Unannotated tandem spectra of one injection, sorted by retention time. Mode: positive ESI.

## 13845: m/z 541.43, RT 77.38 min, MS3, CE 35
523.480:100

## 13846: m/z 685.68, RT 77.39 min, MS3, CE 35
278.311:2 517.056:7 626.476:100 631.395:4

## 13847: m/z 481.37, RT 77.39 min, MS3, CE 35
163.050:20 183.074:12 200.830:12 241.259:23 247.210:9 263.062:21 285.005:8 325.391:8 335.475:8 337.517:29 353.362:29 361.595:7 371.370:34 391.402:36 407.420:16 427.348:28 445.466:55 463.367:100

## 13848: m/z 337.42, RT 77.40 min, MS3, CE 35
95.010:17 104.866:26 118.876:13 121.239:47 122.886:29 135.024:29 147.084:80 149.176:33 165.331:50 191.145:13 199.212:38 207.432:31 209.338:32 235.160:32 263.331:100 319.412:47

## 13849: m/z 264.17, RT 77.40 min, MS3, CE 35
99.839:2 110.264:5 119.874:3 135.267:3 136.030:6 148.257:8 149.205:3 150.611:4 151.869:7 162.152:14 164.066:8 166.210:9 178.178:5 179.300:3 204.109:2 206.340:4 217.924:2 246.330:100

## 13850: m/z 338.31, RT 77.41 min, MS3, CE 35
104.839:7 110.014:9 112.130:9 121.982:10 129.024:30 162.035:8 163.188:6 164.012:28 166.162:16 167.162:5 181.134:4 193.390:4 194.075:4 240.345:3 246.279:100 263.326:20 264.265:58 320.352:32

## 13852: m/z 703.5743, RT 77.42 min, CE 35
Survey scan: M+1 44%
286.205:2 333.238:2 447.657:4 539.436:11 540.610:21 541.512:50 542.345:4 626.386:8 660.586:2 685.462:100 686.447:24

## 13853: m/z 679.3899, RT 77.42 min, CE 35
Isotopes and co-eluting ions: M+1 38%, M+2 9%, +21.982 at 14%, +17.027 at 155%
384.418:63 581.757:100 618.457:39 663.454:23

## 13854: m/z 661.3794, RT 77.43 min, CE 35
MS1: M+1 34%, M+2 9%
325.320:5 329.317:6 337.386:46 347.250:6 353.310:14 371.430:20 379.395:8 389.325:8 391.381:6 407.412:10 421.343:17 427.417:13 433.442:6 445.430:55 463.352:53 481.381:100 499.342:20 643.340:7

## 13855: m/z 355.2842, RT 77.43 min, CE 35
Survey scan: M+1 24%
164.953:3 166.029:4 174.996:3 192.920:3 225.100:4 245.259:19 246.268:27 263.189:57 264.189:100 265.258:4 266.246:13 281.225:11 282.226:16 283.699:4 300.116:3 320.272:3 337.301:27 338.354:86

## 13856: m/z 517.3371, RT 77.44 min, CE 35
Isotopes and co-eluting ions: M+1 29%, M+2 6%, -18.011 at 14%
236.221:7 263.089:5 264.259:16 275.163:5 319.239:6 349.898:4 355.714:16 356.345:15 359.223:9 374.294:19 422.899:4 452.675:8 464.160:9 469.323:9 472.025:12 482.392:15 483.237:5 500.303:100

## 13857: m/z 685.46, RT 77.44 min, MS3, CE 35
278.510:10 502.702:33 626.563:100 654.498:7

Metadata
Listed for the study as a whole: food metagenome, blank sample
Acquired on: LTQ-FT (Thermo Fisher Scientific)
Sample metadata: organism: food metagenome; food: Bread
Title: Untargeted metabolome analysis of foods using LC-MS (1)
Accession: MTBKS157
